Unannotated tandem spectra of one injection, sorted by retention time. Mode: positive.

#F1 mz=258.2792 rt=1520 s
x: [61.9954, 151.0918, 156.1138, 177.0668, 184.0189, 195.9822, 202.2123, 203.1623, 212.0909, 222.0346, 223.1635, 230.2651, 231.1291, 240.1786, 241.1339, 244.2920]
intensity: [8, 11, 5, 10, 4, 7, 7, 13, 8, 5, 10, 5, 8, 41, 100, 10]

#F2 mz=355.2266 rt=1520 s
x: [95.0855, 109.1005, 266.9974, 285.0098, 295.1940, 296.1971, 313.2048, 314.2082, 326.3415, 327.3458, 355.2273]
intensity: [4, 5, 5, 19, 100, 7, 46, 7, 14, 12, 77]

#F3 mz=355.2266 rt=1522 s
x: [210.1962, 229.2650, 243.2144, 255.2037, 271.2976, 281.1806, 295.2314, 296.3408, 297.2231, 299.2859, 310.1913, 313.2702, 314.3767, 320.3992, 323.3958, 327.3058, 337.2494, 338.3861]
intensity: [5, 5, 4, 9, 8, 13, 100, 34, 10, 19, 10, 19, 5, 5, 6, 21, 49, 11]

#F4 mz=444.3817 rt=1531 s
x: [151.0357, 199.1599, 263.1154, 272.2631, 285.3069, 289.2234, 293.2399, 303.7595, 311.3401, 318.3007, 323.1312, 332.1658, 349.3124, 351.2808, 353.2481, 371.2426, 372.3022, 381.3123, 384.2222, 385.1348, 388.4442, 399.3084, 409.5036, 426.3797, 427.4032, 428.2234, 429.3766, 435.7376]
intensity: [6, 8, 8, 9, 9, 8, 12, 15, 12, 12, 10, 7, 13, 10, 13, 12, 6, 24, 20, 19, 8, 22, 14, 75, 100, 40, 12, 15]

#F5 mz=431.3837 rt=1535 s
x: [95.0372, 131.0052, 149.0548, 163.0941, 173.0801, 191.0808, 198.2302, 208.1746, 209.1136, 226.1520, 227.1194, 228.1811, 244.0887, 386.0682, 413.3277]
intensity: [5, 5, 6, 13, 35, 9, 7, 6, 16, 10, 5, 21, 100, 5, 5]

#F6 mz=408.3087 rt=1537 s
x: [220.2007, 221.1344, 222.1437, 248.2816, 249.1505, 250.1569, 266.1334, 267.1650, 294.2484, 362.3417, 363.2991, 390.4348, 391.4120]
intensity: [16, 89, 22, 6, 29, 100, 73, 5, 6, 75, 31, 12, 5]

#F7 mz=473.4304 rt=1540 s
x: [135.0801, 194.0098, 207.0865, 215.2175, 217.1581, 226.2650, 233.1567, 240.2533, 313.2715, 340.7659, 347.2831, 356.7021, 372.9295, 403.1788, 410.3828, 413.4204, 415.4890, 417.3558, 420.5135, 428.4153, 429.3229, 437.5189, 443.3813, 445.4476, 455.4883, 456.4625, 457.5179]
intensity: [8, 4, 5, 5, 5, 5, 6, 5, 6, 5, 8, 4, 5, 4, 6, 10, 10, 100, 5, 11, 12, 10, 7, 6, 44, 37, 13]

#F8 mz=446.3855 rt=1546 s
x: [128.9949, 165.0845, 255.2612, 302.3575, 304.3473, 307.3661, 314.7881, 315.8930, 329.2325, 341.7680, 373.4426, 386.3432, 387.2315, 389.4365, 400.8514, 411.3499, 428.4216, 429.3689, 430.1719]
intensity: [9, 6, 4, 4, 4, 6, 6, 5, 7, 7, 7, 9, 6, 5, 5, 11, 51, 39, 100]

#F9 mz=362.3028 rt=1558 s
x: [81.0814, 95.9952, 101.1232, 114.8721, 124.1388, 132.1573, 137.1331, 149.1038, 173.1842, 179.1599, 185.0059, 213.9386, 218.9879, 236.0544, 241.2280, 250.1489, 253.0039, 277.0883, 286.3473, 290.0167, 301.2603, 302.2007, 315.3787, 320.2913, 321.3641, 344.3737, 345.3108, 357.3848]
intensity: [6, 21, 12, 8, 19, 5, 30, 26, 11, 11, 26, 17, 55, 37, 24, 100, 35, 7, 50, 16, 26, 48, 13, 14, 37, 98, 75, 15]

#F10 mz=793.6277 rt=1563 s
x: [184.0135, 288.9208, 454.3922, 463.4141, 465.6904, 482.3339, 489.4036, 494.5331, 536.4612, 547.4385, 607.2118, 608.7487, 611.7438, 662.1647, 673.5638, 689.6915, 695.6790, 696.2974, 706.6715, 718.0908, 733.8154, 734.7419, 735.7794, 751.8416, 756.5267, 761.8649, 772.3460, 775.4077]
intensity: [16, 25, 9, 14, 10, 20, 11, 15, 12, 17, 57, 100, 15, 15, 11, 10, 11, 16, 12, 21, 20, 12, 47, 11, 14, 16, 30, 10]

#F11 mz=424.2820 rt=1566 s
x: [237.0880, 265.2931, 266.2251, 311.7802, 326.2660, 327.2797, 339.1864, 349.8788, 361.3263, 364.1571, 365.0598, 377.3366, 378.4303, 379.3746, 388.4494, 392.3167, 406.3601, 407.3433]
intensity: [73, 7, 14, 5, 5, 5, 4, 7, 6, 15, 4, 5, 11, 4, 10, 5, 54, 100]

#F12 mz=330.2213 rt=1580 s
x: [74.0784, 122.9946, 130.1298, 161.0504, 188.1609, 189.1215, 215.1007, 252.0378, 253.0436, 254.0400, 260.1722, 268.3163, 270.2289, 274.2564, 285.2742, 287.1081, 311.3385, 312.3105, 313.2499]
intensity: [5, 6, 9, 4, 5, 5, 6, 8, 24, 21, 6, 12, 100, 11, 9, 7, 4, 37, 23]

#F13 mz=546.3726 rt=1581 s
x: [272.2571, 311.1505, 325.3661, 326.3253, 459.3200, 483.4412, 487.3903, 488.3093, 489.5833, 493.6801, 501.4939, 509.9593, 511.5610, 527.6422, 528.6067, 529.4600]
intensity: [6, 4, 4, 6, 5, 4, 100, 4, 8, 7, 7, 4, 4, 5, 33, 65]

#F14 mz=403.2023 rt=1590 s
x: [149.1204, 177.1665, 217.1423, 277.2794, 283.3264, 291.2376, 300.3356, 319.1718, 329.2151, 347.3242, 348.2695, 361.3655, 384.7623, 385.3852, 386.4332]
intensity: [4, 5, 5, 8, 16, 6, 5, 4, 31, 100, 5, 5, 6, 27, 6]

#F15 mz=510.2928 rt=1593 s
x: [104.1067, 167.9795, 181.0257, 184.0733, 240.0983, 291.1938, 384.2269, 426.3116, 449.2397, 467.2490, 510.2924]
intensity: [87, 45, 5, 22, 6, 17, 15, 43, 96, 9, 100]

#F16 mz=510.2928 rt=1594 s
x: [167.9481, 365.3584, 384.3391, 426.4074, 449.3605, 450.4307, 465.3087, 466.5601, 491.4825, 492.4750, 493.4650, 498.9211]
intensity: [4, 4, 31, 26, 100, 11, 6, 5, 9, 25, 25, 5]

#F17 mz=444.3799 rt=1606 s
x: [188.1885, 192.1244, 318.2902, 324.2475, 325.2434, 371.2386, 381.3682, 384.4547, 391.2867, 399.2899, 409.3504, 426.4435, 427.3916, 429.1735]
intensity: [7, 5, 7, 8, 9, 5, 4, 13, 4, 11, 4, 25, 22, 100]

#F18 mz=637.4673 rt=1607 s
x: [221.2689, 229.7463, 273.7919, 341.2043, 355.8653, 385.3650, 393.1523, 400.0682, 494.6714, 502.8551, 503.5021, 581.4725, 607.5134, 620.5421, 629.0359, 629.6798]
intensity: [4, 5, 4, 5, 6, 4, 7, 4, 7, 18, 5, 19, 5, 10, 100, 35]

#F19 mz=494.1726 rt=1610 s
x: [181.0784, 185.2238, 211.1602, 230.0868, 238.1620, 248.2329, 255.2820, 256.2222, 262.2173, 267.1772, 279.3483, 290.2319, 295.2390, 307.3050, 326.2690, 339.3338, 363.3088, 409.2582, 431.3265, 432.4431, 434.1654, 440.5079, 448.4713, 449.4691, 458.4000, 476.5148, 477.4665]
intensity: [12, 13, 6, 7, 5, 10, 6, 11, 4, 5, 6, 6, 14, 20, 6, 4, 5, 23, 31, 10, 26, 5, 5, 58, 23, 100, 29]

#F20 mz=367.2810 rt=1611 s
x: [95.0890, 109.1079, 111.1080, 122.9991, 137.1250, 151.1252, 169.0963, 171.0772, 179.1073, 221.1941, 223.2087, 225.2420, 231.2708, 241.3009, 253.2941, 265.2892, 293.2410, 307.3492, 309.0899, 311.3802, 325.3611, 335.3546, 340.2730, 349.3534, 350.2782]
intensity: [9, 6, 5, 16, 5, 12, 4, 6, 7, 4, 6, 11, 4, 9, 8, 6, 4, 14, 57, 16, 7, 6, 19, 100, 5]

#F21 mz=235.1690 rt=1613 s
x: [113.0886, 118.0718, 119.0556, 131.0277, 135.1318, 150.9942, 174.9912, 176.0450, 177.1114, 179.1142, 189.0575, 207.2076, 217.2682]
intensity: [16, 55, 5, 17, 10, 8, 4, 8, 14, 9, 11, 16, 100]

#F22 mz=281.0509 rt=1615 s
x: [95.0853, 97.1009, 109.1005, 122.1163, 123.1163, 131.0117, 165.9933, 211.0472, 245.2246, 263.2392, 265.0176, 281.0509]
intensity: [2, 1, 3, 1, 1, 1, 1, 1, 1, 1, 1, 100]

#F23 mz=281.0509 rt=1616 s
x: [80.9905, 97.1112, 109.1125, 111.1257, 113.0657, 123.1246, 125.1580, 136.1268, 151.0952, 155.0515, 167.2191, 179.2056, 183.0095, 184.1897, 206.1950, 207.2400, 218.1597, 225.2114, 235.2819, 245.2386, 253.3109, 258.9697, 263.2324, 264.1582]
intensity: [12, 8, 10, 7, 4, 9, 5, 4, 9, 5, 12, 6, 8, 4, 11, 8, 5, 19, 5, 31, 5, 5, 100, 23]

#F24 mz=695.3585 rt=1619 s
x: [183.0419, 184.0903, 271.1638, 321.2470, 333.0132, 355.9463, 469.8729, 528.8292, 538.5466, 545.4874, 547.4539, 570.6836, 574.3136, 577.6149, 579.2192, 580.5408, 581.6341, 594.4813, 595.5892, 596.5622, 610.0079, 621.3436, 631.6426, 637.9392, 639.6495, 649.4427, 677.5335, 678.5349]
intensity: [9, 15, 6, 6, 16, 14, 8, 7, 6, 13, 8, 12, 6, 10, 13, 22, 35, 100, 29, 6, 9, 16, 15, 13, 17, 11, 27, 8]

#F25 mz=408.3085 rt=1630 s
x: [121.0827, 123.1423, 135.0381, 136.0614, 137.1136, 149.1097, 177.1846, 191.1966, 217.1504, 220.1786, 221.1830, 222.2074, 248.2028, 249.2068, 250.1840, 266.2583, 273.2791, 294.1981, 296.2926, 305.3083, 346.4008, 348.3962, 349.4016, 362.3777, 363.3332, 364.3869, 389.4661, 391.3781]
intensity: [6, 11, 7, 82, 9, 19, 13, 18, 17, 21, 83, 12, 7, 36, 85, 49, 47, 20, 8, 15, 9, 15, 9, 100, 76, 7, 6, 40]

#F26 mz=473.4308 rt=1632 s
x: [140.1700, 173.1208, 193.1952, 237.2570, 245.0714, 247.2257, 283.0561, 303.3090, 315.2662, 318.7523, 330.2036, 343.2107, 347.3649, 360.3412, 371.1337, 372.4547, 373.1204, 388.3557, 413.2929, 414.3056, 415.4294, 417.3470, 428.2821, 431.2803, 455.3782, 456.4603, 457.8031, 460.9050]
intensity: [7, 10, 7, 8, 6, 10, 10, 7, 20, 10, 11, 7, 9, 7, 7, 12, 7, 9, 30, 14, 25, 27, 16, 18, 100, 46, 9, 11]

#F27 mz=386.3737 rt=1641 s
x: [98.0969, 120.0793, 127.0813, 130.0101, 186.1719, 207.0857, 213.1730, 218.1432, 237.1039, 254.9201, 270.0009, 283.2868, 286.3389, 295.0422, 297.2113, 301.3038, 310.3553, 327.2951, 328.2071, 330.2658, 331.1888, 341.3898, 342.2120, 345.3896, 351.3599, 368.4192, 369.3207, 370.2682]
intensity: [7, 7, 8, 13, 14, 8, 8, 20, 9, 37, 7, 27, 11, 12, 10, 9, 18, 9, 26, 15, 11, 23, 24, 15, 24, 95, 100, 10]

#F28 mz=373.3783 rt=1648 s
x: [123.1336, 148.9738, 156.0839, 186.9178, 191.2263, 193.1632, 209.1852, 229.1909, 270.2737, 271.1945, 283.0693, 284.2383, 285.1388, 289.2344, 303.1461, 315.3165, 316.3275, 317.3431, 328.2928, 330.3066, 338.3274, 355.3167, 356.7386, 358.2513]
intensity: [6, 5, 7, 8, 7, 5, 6, 5, 8, 7, 7, 6, 10, 24, 5, 6, 5, 32, 18, 7, 6, 100, 49, 9]

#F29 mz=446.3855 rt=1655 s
x: [129.0477, 177.1483, 198.7737, 208.1492, 213.1806, 226.1748, 233.1172, 302.2555, 307.1674, 308.1771, 319.3457, 320.3277, 383.4070, 386.2882, 388.4024, 389.4018, 392.3133, 400.8509, 428.5248, 429.3970, 430.1381]
intensity: [11, 5, 5, 4, 6, 40, 5, 5, 7, 9, 8, 9, 8, 10, 5, 4, 6, 11, 40, 33, 100]

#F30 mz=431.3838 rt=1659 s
x: [98.9838, 104.1317, 149.0219, 149.0438, 208.9529, 210.9499, 311.2943, 312.2977, 343.0140, 361.0266, 373.2878, 431.3900]
intensity: [60, 4, 4, 5, 15, 6, 36, 100, 12, 11, 6, 56]

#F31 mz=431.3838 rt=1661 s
x: [123.0346, 149.1391, 163.1449, 173.2166, 191.1242, 193.2273, 198.1915, 208.1990, 209.2391, 227.1815, 228.1819, 244.1998, 305.3759, 311.3573, 312.3336, 319.1041, 321.0278, 343.1978, 360.8923, 362.1694, 371.3562, 372.4116, 373.3148, 385.3560, 389.6786, 403.4235, 413.4902, 414.4868]
intensity: [7, 6, 6, 8, 7, 13, 17, 6, 12, 24, 54, 73, 7, 54, 100, 14, 49, 28, 6, 6, 14, 14, 24, 11, 11, 6, 77, 17]

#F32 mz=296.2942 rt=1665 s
x: [83.9603, 97.0288, 111.1261, 121.1039, 123.0945, 128.1338, 136.0374, 139.1616, 142.0399, 156.0860, 163.2092, 166.1065, 178.2048, 198.2387, 208.2223, 219.2557, 225.1049, 229.0840, 238.2284, 250.2775, 251.1678, 252.1534, 260.2000, 264.0816, 266.9931, 268.3150, 278.2975, 279.3066]
intensity: [11, 9, 29, 8, 10, 22, 9, 12, 8, 38, 9, 15, 13, 23, 6, 43, 8, 8, 32, 9, 8, 17, 21, 8, 7, 21, 100, 7]

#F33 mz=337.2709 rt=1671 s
x: [95.0584, 97.0967, 109.1289, 111.0333, 114.9285, 125.0709, 137.0667, 151.0697, 163.0891, 169.1380, 179.1231, 182.1533, 193.1808, 196.1858, 208.0862, 241.1764, 245.2937, 279.1011, 293.2814, 307.2778, 319.3825]
intensity: [5, 11, 9, 9, 5, 4, 9, 9, 5, 8, 4, 12, 6, 5, 5, 5, 4, 4, 21, 100, 66]

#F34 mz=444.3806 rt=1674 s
x: [153.1928, 162.9513, 295.2847, 311.2943, 359.2572, 427.3387]
intensity: [15, 15, 14, 100, 20, 65]

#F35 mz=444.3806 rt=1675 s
x: [116.9595, 204.9802, 207.0307, 222.1947, 223.2566, 224.1137, 255.0101, 258.1570, 301.2797, 318.2455, 324.3016, 325.2754, 341.1127, 352.2882, 353.1604, 359.1921, 365.4264, 380.7003, 382.4498, 386.4199, 388.4649, 394.7368, 401.3307, 403.2827, 408.8584, 426.4400, 427.3335, 429.1455]
intensity: [5, 6, 6, 5, 37, 19, 7, 5, 10, 13, 9, 16, 6, 7, 6, 16, 10, 6, 6, 19, 25, 9, 8, 6, 5, 100, 54, 29]

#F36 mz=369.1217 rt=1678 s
x: [147.0654, 149.0446, 167.0552, 225.0422, 281.0507, 299.0613, 309.2095, 340.3569, 341.3600]
intensity: [16, 100, 16, 5, 45, 41, 6, 37, 12]

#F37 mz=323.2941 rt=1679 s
x: [95.0852, 97.1009, 109.1010, 111.1162, 113.0596, 123.0806, 123.1168, 127.0754, 137.0958, 137.1325, 141.0907, 151.1117, 151.1481, 155.1067, 165.1270, 165.1637, 169.1226, 179.1431, 179.1797, 183.1383, 193.1950, 197.1538, 207.2122, 235.2050, 245.0966, 277.2888, 305.2835, 323.2902]
intensity: [64, 32, 94, 20, 63, 25, 100, 22, 25, 63, 22, 27, 72, 31, 20, 25, 14, 20, 23, 18, 20, 15, 14, 14, 34, 24, 47, 78]

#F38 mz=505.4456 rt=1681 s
x: [239.1552, 240.1736, 281.2303, 393.3614, 428.4419, 444.1538, 470.5021, 487.4571, 488.4236, 496.4517, 497.0846]
intensity: [13, 8, 23, 100, 9, 5, 5, 36, 47, 5, 6]

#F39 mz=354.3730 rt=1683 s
x: [103.0230, 175.0415, 222.1635, 294.3532, 295.3497, 309.3189, 319.3157, 336.3537, 337.3287]
intensity: [14, 8, 5, 10, 8, 12, 44, 100, 46]

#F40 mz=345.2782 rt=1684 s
x: [173.0266, 201.0660, 211.1785, 219.1331, 231.2383, 283.0847, 289.2304, 328.2788]
intensity: [14, 100, 7, 12, 8, 7, 9, 11]

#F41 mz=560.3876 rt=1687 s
x: [136.9717, 249.1811, 274.3132, 276.1127, 304.3682, 338.2750, 397.3586, 419.3777, 441.3928, 455.4972, 473.3860, 475.3035, 486.4176, 497.1874, 500.3102, 501.4303, 502.3250, 503.3845, 515.4087, 516.8632, 518.3880, 525.4719, 541.6497, 542.5922, 543.4785, 544.5734, 550.0479, 551.8035]
intensity: [16, 12, 14, 13, 20, 20, 13, 20, 23, 15, 31, 37, 17, 61, 55, 22, 13, 14, 72, 14, 13, 36, 33, 88, 43, 13, 17, 100]

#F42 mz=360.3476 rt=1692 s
x: [115.0748, 191.1061, 204.9093, 238.9782, 240.8387, 251.0480, 251.3103, 263.0461, 305.0935, 319.1081, 342.2805]
intensity: [20, 33, 8, 9, 9, 10, 9, 52, 100, 12, 29]

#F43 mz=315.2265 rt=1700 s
x: [71.0188, 117.0076, 147.0426, 199.1891, 212.0923, 213.0373, 227.1464, 231.1653, 237.1790, 241.1533, 251.0369, 259.1280, 273.2116, 274.2618, 284.2967, 287.2823, 297.2571, 303.0203]
intensity: [7, 35, 4, 4, 18, 15, 19, 24, 10, 5, 4, 5, 13, 7, 7, 11, 100, 8]

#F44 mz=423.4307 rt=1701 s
x: [140.0794, 165.2139, 363.2601, 365.3856, 367.4018, 377.4639, 378.3899, 387.4367, 415.0378]
intensity: [100, 4, 6, 5, 8, 9, 11, 10, 10]

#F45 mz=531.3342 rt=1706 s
x: [138.0537, 231.1146, 234.2506, 261.3195, 306.9653, 370.3275, 381.4623, 387.3021, 390.3224, 403.3327, 407.4618, 417.3549, 427.7733, 430.3304, 444.3194, 449.4293, 455.4579, 457.3573, 467.4593, 471.2184, 472.3780, 473.3845, 475.3870, 483.6855, 489.0518, 495.3792, 513.5382, 515.2158]
intensity: [9, 12, 13, 10, 13, 20, 12, 15, 12, 17, 10, 12, 12, 22, 15, 44, 11, 11, 17, 17, 21, 16, 13, 11, 10, 13, 100, 12]

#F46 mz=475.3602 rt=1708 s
x: [109.1011, 195.1378, 196.1414, 332.1941, 362.1593, 363.1620, 418.2214, 419.2248, 475.3646]
intensity: [4, 100, 67, 6, 9, 12, 15, 60, 5]

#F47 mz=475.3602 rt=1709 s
x: [418.2791, 419.2403, 457.6939, 458.3809]
intensity: [5, 23, 15, 100]

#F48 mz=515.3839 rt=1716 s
x: [132.0307, 164.1785, 199.1857, 209.2252, 220.8843, 231.2581, 254.0131, 283.3268, 311.2502, 312.2025, 321.3670, 327.3620, 347.0486, 389.3282, 393.4348, 403.4070, 411.4398, 421.9476, 430.4292, 455.3492, 457.4104, 459.1576, 470.3722, 472.5031, 479.4592, 490.4399, 497.4659, 498.3181]
intensity: [15, 19, 24, 23, 13, 10, 20, 12, 13, 18, 15, 18, 12, 11, 21, 11, 17, 16, 32, 58, 17, 45, 14, 14, 10, 13, 100, 63]

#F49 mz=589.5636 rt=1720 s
x: [217.0926, 305.0303, 306.2105, 319.3055, 386.1700, 389.7393, 415.5010, 421.2578, 432.4629, 477.9429, 485.3356, 497.5458, 502.5528, 504.2016, 505.1930, 507.3347, 526.1750, 529.7069, 531.6207, 532.5857, 544.5668, 547.3417, 571.3497, 572.4336]
intensity: [5, 5, 100, 5, 5, 4, 5, 8, 7, 7, 5, 6, 10, 6, 6, 11, 5, 9, 10, 6, 8, 8, 17, 29]

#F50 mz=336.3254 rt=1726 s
x: [95.0952, 97.0613, 107.1174, 111.0665, 135.8799, 137.9259, 147.1762, 149.1761, 150.0209, 161.1159, 166.0394, 180.1371, 194.2230, 206.2597, 210.1836, 224.2111, 233.1900, 241.0917, 246.3021, 262.2295, 277.3252, 301.3575, 306.3784, 318.3797, 319.3929]
intensity: [8, 5, 5, 9, 8, 5, 7, 5, 5, 8, 23, 6, 17, 16, 8, 4, 6, 7, 15, 29, 12, 5, 10, 100, 15]

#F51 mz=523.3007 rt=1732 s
x: [116.9683, 193.0694, 221.1051, 297.2758, 309.2111, 325.2058, 401.2465, 505.4589]
intensity: [21, 13, 14, 5, 8, 51, 100, 5]

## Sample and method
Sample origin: Homo sapiens
Acquired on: LTQ Orbitrap Velos
This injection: material: primary lung fibroblasts; time: 12 h; method: lipidomics LC-MS/MS, positive mode, HSS T3, LTQ Orbitrap Velos; treatment: icMERS-CoV infection
Title: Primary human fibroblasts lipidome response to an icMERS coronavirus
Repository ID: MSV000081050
